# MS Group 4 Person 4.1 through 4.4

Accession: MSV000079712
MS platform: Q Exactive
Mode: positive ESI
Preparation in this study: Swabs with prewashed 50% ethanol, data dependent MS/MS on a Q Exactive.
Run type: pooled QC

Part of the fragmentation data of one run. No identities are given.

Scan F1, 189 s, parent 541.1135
```
m/z=77.0163, I=37
m/z=140.0698, I=38
m/z=167.0574, I=72
m/z=169.0544, I=64
m/z=301.0590, I=294
m/z=302.0648, I=156
m/z=303.0615, I=177
m/z=314.3305, I=41
m/z=354.3606, I=51
m/z=541.1213, I=1000
```

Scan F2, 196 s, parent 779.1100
```
m/z=333.0621, I=497
m/z=334.0698, I=74
m/z=355.0442, I=1000
m/z=356.0468, I=167
```

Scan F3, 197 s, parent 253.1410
```
m/z=81.0709, I=58
m/z=83.0868, I=68
m/z=90.9777, I=74
m/z=95.0866, I=84
m/z=99.9883, I=100
m/z=107.0867, I=110
m/z=109.1023, I=61
m/z=111.0820, I=83
m/z=117.9988, I=58
m/z=120.1162, I=56
m/z=123.0816, I=84
m/z=123.1180, I=70
m/z=135.0822, I=61
m/z=177.0927, I=73
m/z=195.1033, I=62
m/z=197.1198, I=225
m/z=213.9259, I=382
m/z=231.9353, I=114
m/z=235.1345, I=255
m/z=235.1709, I=66
m/z=237.1526, I=68
m/z=253.1450, I=1000
```

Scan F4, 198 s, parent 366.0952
```
m/z=85.0662, I=21
m/z=90.9782, I=112
m/z=175.1345, I=20
m/z=214.8452, I=21
m/z=231.0994, I=24
m/z=259.0143, I=23
m/z=302.8423, I=27
m/z=329.2896, I=21
m/z=366.0945, I=1000
```

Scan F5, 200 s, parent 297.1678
```
m/z=83.0866, I=77
m/z=95.0869, I=61
m/z=109.0659, I=57
m/z=111.0817, I=173
m/z=114.9626, I=54
m/z=119.0866, I=90
m/z=123.0820, I=76
m/z=123.1176, I=52
m/z=143.1689, I=60
m/z=199.0737, I=60
m/z=204.9350, I=53
m/z=231.0998, I=65
m/z=232.9311, I=309
m/z=233.1559, I=186
m/z=250.9390, I=385
m/z=251.1656, I=56
m/z=281.0516, I=57
m/z=283.0343, I=109
m/z=297.1722, I=1000
```

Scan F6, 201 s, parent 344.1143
```
m/z=89.0607, I=33
m/z=194.9408, I=199
m/z=212.9509, I=148
m/z=217.9564, I=164
m/z=235.9702, I=44
m/z=298.0756, I=80
m/z=316.0465, I=42
m/z=316.0814, I=1000
m/z=317.0847, I=226
```

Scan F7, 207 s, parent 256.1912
```
m/z=81.0711, I=60
m/z=83.0867, I=45
m/z=84.9608, I=58
m/z=93.0707, I=92
m/z=95.0867, I=69
m/z=107.0871, I=37
m/z=109.1024, I=65
m/z=119.0864, I=44
m/z=123.0815, I=35
m/z=133.0874, I=36
m/z=135.0817, I=40
m/z=140.0681, I=1000
m/z=147.1180, I=34
m/z=175.1496, I=55
m/z=176.9395, I=41
m/z=204.9352, I=43
m/z=217.0486, I=34
m/z=221.1568, I=136
m/z=232.9314, I=117
m/z=238.1824, I=36
m/z=239.1672, I=70
m/z=250.9407, I=61
```

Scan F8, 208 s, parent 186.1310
```
m/z=75.0268, I=133
m/z=77.0059, I=75
m/z=79.0216, I=409
m/z=81.0008, I=65
m/z=90.9492, I=67
m/z=93.0371, I=387
m/z=95.0164, I=253
m/z=105.9352, I=74
m/z=107.0526, I=101
m/z=118.9676, I=58
m/z=119.9754, I=154
m/z=123.9455, I=82
m/z=128.9510, I=81
m/z=138.0808, I=184
m/z=145.1042, I=173
m/z=146.9615, I=77
m/z=163.1148, I=1000
m/z=163.9403, I=162
m/z=164.1176, I=121
m/z=166.1122, I=74
m/z=181.1254, I=68
m/z=181.9506, I=139
```

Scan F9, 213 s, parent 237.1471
```
m/z=81.0711, I=73
m/z=89.0611, I=402
m/z=90.9771, I=465
m/z=95.0500, I=72
m/z=95.0869, I=107
m/z=109.1026, I=68
m/z=121.1026, I=254
m/z=123.0821, I=331
m/z=137.0972, I=105
m/z=149.0610, I=101
m/z=163.0767, I=79
m/z=169.9350, I=212
m/z=172.9793, I=101
m/z=179.1064, I=572
m/z=180.1129, I=72
m/z=183.9139, I=132
m/z=201.9252, I=81
m/z=203.9416, I=68
m/z=210.0780, I=103
m/z=213.9225, I=771
m/z=221.1554, I=126
m/z=237.1467, I=1000
```

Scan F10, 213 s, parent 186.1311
```
m/z=75.0267, I=130
m/z=77.0060, I=55
m/z=79.0216, I=350
m/z=81.0009, I=69
m/z=84.9602, I=57
m/z=90.9482, I=64
m/z=93.0371, I=411
m/z=95.0164, I=254
m/z=105.9363, I=78
m/z=107.0527, I=93
m/z=119.9754, I=149
m/z=123.9454, I=100
m/z=128.9509, I=84
m/z=135.9454, I=62
m/z=145.1042, I=200
m/z=146.9610, I=73
m/z=163.1148, I=1000
m/z=163.9402, I=166
m/z=164.1168, I=133
m/z=164.9855, I=63
m/z=181.1254, I=57
m/z=181.9506, I=146
```

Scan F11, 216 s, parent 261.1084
```
m/z=81.0712, I=27
m/z=81.8824, I=19
m/z=90.9771, I=164
m/z=107.0865, I=20
m/z=111.0815, I=26
m/z=171.0154, I=48
m/z=175.0294, I=30
m/z=199.1344, I=24
m/z=215.0550, I=41
m/z=221.1170, I=26
m/z=227.1071, I=27
m/z=237.9107, I=34
m/z=238.9530, I=25
m/z=261.1075, I=1000
```

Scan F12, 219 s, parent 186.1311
```
m/z=75.0266, I=143
m/z=79.0216, I=369
m/z=83.0860, I=83
m/z=84.9603, I=93
m/z=90.9482, I=124
m/z=93.0371, I=437
m/z=95.0164, I=230
m/z=105.9351, I=136
m/z=107.0526, I=98
m/z=118.9675, I=144
m/z=119.9754, I=284
m/z=123.9455, I=202
m/z=128.9508, I=163
m/z=135.9470, I=95
m/z=141.1289, I=84
m/z=145.1041, I=213
m/z=146.9615, I=157
m/z=163.1148, I=1000
m/z=163.9401, I=331
m/z=164.1172, I=115
m/z=164.9834, I=82
m/z=181.9508, I=297
```
